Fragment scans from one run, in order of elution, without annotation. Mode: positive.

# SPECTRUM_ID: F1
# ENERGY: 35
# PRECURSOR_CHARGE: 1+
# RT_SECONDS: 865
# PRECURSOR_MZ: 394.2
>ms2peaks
[137.1,92]
[147.1,72]
[179.1,248]
[181.0,128]
[197.0,999]
[305.2,36]
[310.9,42]
[312.1,37]
[322.9,30]
[340.5,84]
[341.3,52]
[357.5,52]
[358.7,516]
[363.3,31]
[384.9,38]
[386.1,36]

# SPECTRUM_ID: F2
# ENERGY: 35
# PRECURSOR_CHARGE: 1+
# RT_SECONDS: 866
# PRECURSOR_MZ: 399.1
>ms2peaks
[381.1,999]

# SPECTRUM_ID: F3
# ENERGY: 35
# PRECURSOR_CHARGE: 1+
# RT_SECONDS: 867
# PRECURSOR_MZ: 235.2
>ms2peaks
[86.1,999]

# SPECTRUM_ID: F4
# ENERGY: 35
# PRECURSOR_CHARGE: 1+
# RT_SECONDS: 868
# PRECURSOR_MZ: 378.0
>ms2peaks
[310.0,999]

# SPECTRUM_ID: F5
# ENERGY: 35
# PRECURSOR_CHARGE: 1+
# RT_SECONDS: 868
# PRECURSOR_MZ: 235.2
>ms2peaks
[86.1,999]

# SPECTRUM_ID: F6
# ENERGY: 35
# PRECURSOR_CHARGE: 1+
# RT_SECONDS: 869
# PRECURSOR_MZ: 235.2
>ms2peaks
[86.1,999]

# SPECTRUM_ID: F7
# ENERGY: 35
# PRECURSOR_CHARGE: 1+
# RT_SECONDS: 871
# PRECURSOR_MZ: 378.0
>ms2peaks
[310.0,999]

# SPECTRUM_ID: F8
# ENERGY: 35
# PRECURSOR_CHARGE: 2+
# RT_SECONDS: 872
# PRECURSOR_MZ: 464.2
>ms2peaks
[242.2,146]
[332.2,56]
[353.0,999]
[446.1,32]

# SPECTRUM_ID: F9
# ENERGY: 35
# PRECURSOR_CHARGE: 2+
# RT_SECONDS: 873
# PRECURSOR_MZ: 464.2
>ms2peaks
[242.1,156]
[332.2,38]
[353.1,999]

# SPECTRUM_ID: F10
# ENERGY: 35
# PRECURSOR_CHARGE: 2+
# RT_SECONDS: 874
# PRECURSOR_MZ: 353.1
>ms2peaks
[212.1,33]
[242.1,999]

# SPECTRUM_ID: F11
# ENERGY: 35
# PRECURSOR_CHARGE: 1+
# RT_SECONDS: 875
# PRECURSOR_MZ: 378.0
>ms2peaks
[310.0,999]

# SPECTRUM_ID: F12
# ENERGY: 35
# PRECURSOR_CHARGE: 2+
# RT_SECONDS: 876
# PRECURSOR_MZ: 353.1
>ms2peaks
[242.1,999]

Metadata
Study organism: Hevea brasiliensis
MS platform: LTQ-FT (Thermo Fisher Scientific)
Run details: tissue: leaf; organism: Hevea brasiliensis; isolate: KDRI2022_MSR1_SSP002
Title: Hevea brasiliensis leaf metabolite analysis
